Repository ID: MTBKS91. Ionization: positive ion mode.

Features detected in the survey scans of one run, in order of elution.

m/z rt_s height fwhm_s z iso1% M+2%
1106.467 528 1.2e5 7 - - -
359.170 528 1.1e5 9 - - -
1093.580 528 9.8e4 11 3 101 -
495.316 528 9.5e4 6 - - -
1088.982 528 9.1e4 11 2 192 -
578.987 528 9.0e4 6 - - -
878.985 528 7.1e4 11 - - -
579.088 528 6.4e4 12 - - -
1093.909 528 6.4e4 9 - - -
909.213 528 6.3e4 6 - - -
188.856 528 5.3e4 14 - - -
1079.217 528 5.2e4 6 - - -
188.867 528 5.0e4 11 - - -
1096.986 528 4.8e4 19 2 83 -
1094.082 528 4.4e4 9 - - -
188.879 528 4.4e4 12 - - -
188.872 528 4.2e4 17 - - -
579.112 528 4.1e4 16 - - -
1106.217 528 3.8e4 15 - - -
188.898 528 3.7e4 16 - - -
188.827 528 3.3e4 15 - - -
188.830 528 3.1e4 17 - - -
1476.656 530 2.1e5 8 1 25 -
1476.322 530 1.9e5 8 1 50 -
1475.989 530 1.5e5 6 1 91 -
123.055 530 1.4e5 11 - - -
123.083 530 1.0e5 6 - - -
1102.723 530 8.5e4 7 2 76 -
123.110 530 6.2e4 6 - - -
1208.044 530 5.1e4 7 - - -
1208.297 530 4.9e4 6 - - -
579.076 530 4.8e4 14 - - -
839.334 530 3.0e4 15 - - -
1098.979 531 6.5e4 17 2 134 -
103.088 531 3.9e4 19 - - -
579.341 531 3.6e4 30 - - -
478.265 533 1.2e5 6 - - -
443.227 533 1.1e5 8 - - -
461.238 533 7.4e4 8 - - -
1003.383 533 6.2e4 13 - - -
579.229 533 5.0e4 23 - - -
247.133 534 1.6e5 6 - - -
265.143 534 9.6e4 6 - - -
954.438 534 7.5e4 11 - - -
1295.075 534 6.9e4 8 - - -
673.250 534 5.4e4 6 - - -
1294.821 534 4.7e4 9 2 108 -
148.060 534 3.8e4 153 - - -
812.409 534 3.7e4 18 - - -
579.167 534 3.6e4 12 - - -
931.429 536 3.7e5 8 - - -
931.630 536 3.5e5 6 - - -
931.229 536 2.8e5 8 1 42 -
931.830 536 2.8e5 8 - - -
932.030 536 1.9e5 8 - - -
1192.547 536 1.1e5 10 2 114 -
1192.296 536 9.6e4 6 2 207 -
129.337 536 8.3e4 7 - - -
512.249 536 6.4e4 6 - - -
530.169 536 5.2e4 6 - - -
1262.527 536 5.2e4 6 2 129 -
543.280 536 4.9e4 12 - - -
805.329 536 4.4e4 14 - - -
177.164 536 3.7e4 10 - - -
701.147 536 3.5e4 10 - - -
499.123 537 3.9e5 7 1 23 -
393.154 537 3.1e5 7 - - -
247.117 537 2.7e5 7 - - -
444.186 537 1.3e5 5 - - -
411.165 537 1.2e5 7 - - -
931.029 537 1.1e5 8 - - -
409.149 537 1.0e5 8 - - -
661.155 537 7.4e4 7 - - -
163.039 537 6.9e4 5 - - -
1263.279 537 5.3e4 5 - - -
509.274 537 5.0e4 10 - - -
792.365 537 4.7e4 7 - - -
1195.779 537 4.3e4 11 - - -
387.559 537 4.0e4 7 - - -
1196.031 537 3.8e4 11 - - -
826.370 537 3.8e4 7 - - -
525.269 539 4.4e5 9 1 33 -
560.306 539 3.1e5 17 1 26 -
434.202 539 5.1e4 21 - - -
823.340 541 1.5e5 19 1 48 -
581.317 541 8.1e4 7 - - -
431.135 541 6.4e4 11 - - -
423.149 541 5.1e4 9 - - -
415.160 541 4.4e4 8 - - -
1004.386 541 3.5e4 10 - - -
388.175 543 1.2e5 8 - - -
418.207 543 7.6e4 8 - - -
526.228 543 7.5e4 8 - - -
233.153 543 4.5e4 8 - - -
183.101 543 3.3e4 65 - - -
510.327 545 1.2e5 8 - - -
675.266 545 4.8e4 8 - - -
209.153 545 4.3e4 61 - - -
579.247 545 4.1e4 18 - - -
295.227 545 3.9e4 27 - - -
579.222 545 3.0e4 22 - - -
264.232 547 3.0e5 8 - - -
195.087 547 2.8e5 35 - - -
582.276 547 1.8e5 8 - - -
476.249 547 9.0e4 8 - - -
197.888 547 4.1e4 24 - - -
249.060 547 2.9e4 12 - - -
611.287 549 5.7e4 483 - - -
102.088 549 5.4e4 14 - - -
174.128 549 2.9e4 65 - - -
169.122 551 3.0e4 29 - - -
441.210 553 9.6e4 8 - - -
625.275 553 9.0e4 446 - - -
596.328 553 7.3e4 14 1 27 -
197.891 553 5.5e4 18 - - -
134.987 553 4.7e4 91 - - -
661.287 553 3.7e4 12 - - -
233.175 553 3.5e4 6 - - -
241.143 553 2.9e4 58 - - -
579.307 553 2.9e4 45 - - -
200.164 555 8.5e4 16 - - -
135.101 555 3.5e4 81 - - -
348.201 555 3.4e4 16 - - -
578.317 555 3.0e4 43 - - -
230.175 557 4.1e5 8 - - -
212.164 557 1.6e5 8 - - -
893.346 557 1.6e5 8 1 47 -
563.246 557 8.8e4 14 - - -
1195.612 557 4.6e4 10 1 51 -
191.143 557 3.1e4 20 - - -
579.258 557 2.9e4 12 - - -
275.200 559 4.7e5 8 1 19 -
309.163 559 9.1e4 8 - - -
259.205 559 8.2e4 8 - - -
789.334 559 7.2e4 8 1 34 -
293.211 559 4.9e4 10 - - -
1028.507 559 4.9e4 26 1 71 26
579.195 559 4.2e4 34 - - -
982.486 561 2.7e5 8 1 53 -
619.208 561 1.8e5 8 - - -
130.008 561 1.0e5 152 - - -
457.155 561 8.8e4 10 - - -
965.459 561 8.3e4 8 - - -
295.102 561 7.7e4 10 - - -
925.277 561 6.2e4 10 1 44 -
487.166 561 6.1e4 10 - - -
942.303 561 3.3e4 17 1 50 -
504.280 563 1.8e5 8 - - -
1118.723 563 9.9e4 394 - - -
203.179 563 7.0e4 8 - - -
469.243 563 4.6e4 10 - - -
251.034 563 3.7e4 62 - - -
579.350 563 2.9e4 39 - - -
794.400 565 9.4e4 8 - - -
969.378 565 4.7e4 8 - - -
227.128 565 3.7e4 55 - - -
187.126 565 3.7e4 134 - - -
176.013 565 3.1e4 92 - - -
805.330 567 7.5e4 8 1 34 -
244.136 567 6.4e4 10 - - -
197.895 567 4.6e4 17 - - -
680.198 567 3.8e4 8 - - -
821.325 567 3.6e4 10 - - -
1120.730 567 2.9e4 47 - - -
845.357 567 2.8e4 16 - - -
216.196 569 2.5e5 8 - - -
420.223 569 1.5e5 8 - - -
290.248 569 7.1e4 8 - - -
371.315 569 6.1e4 241 - - -
104.070 569 4.0e4 218 - - -
195.087 570 3.1e5 39 1 10 -
950.453 570 3.5e4 12 - - -
579.449 570 3.5e4 12 - - -
535.271 570 3.4e4 19 - - -
579.236 570 3.3e4 28 - - -
147.031 574 7.3e4 212 - - -
474.233 574 6.6e4 6 - - -
543.280 574 6.2e4 10 - - -
819.415 574 5.7e4 383 - - -
457.207 574 5.3e4 10 - - -
611.306 574 4.9e4 10 - - -
197.897 574 4.2e4 12 - - -
450.270 574 3.1e4 12 - - -
292.263 576 1.8e5 8 - - -
628.333 576 6.7e4 8 - - -
756.438 576 6.4e4 8 - - -
274.201 576 3.1e4 10 - - -
706.347 576 3.0e4 10 - - -
133.105 576 2.9e4 101 - - -
225.148 576 2.9e4 41 - - -
841.330 578 3.3e5 8 1 51 11
229.143 578 1.1e5 12 - - -
857.325 578 9.5e4 6 - - -
246.170 578 8.8e4 10 - - -
211.133 578 5.2e4 14 - - -
539.249 578 3.6e4 12 - - -
197.117 578 3.5e4 23 - - -
1171.388 578 3.4e4 16 1 75 -
141.958 580 1.2e5 132 - - -
143.107 580 6.3e4 27 - - -
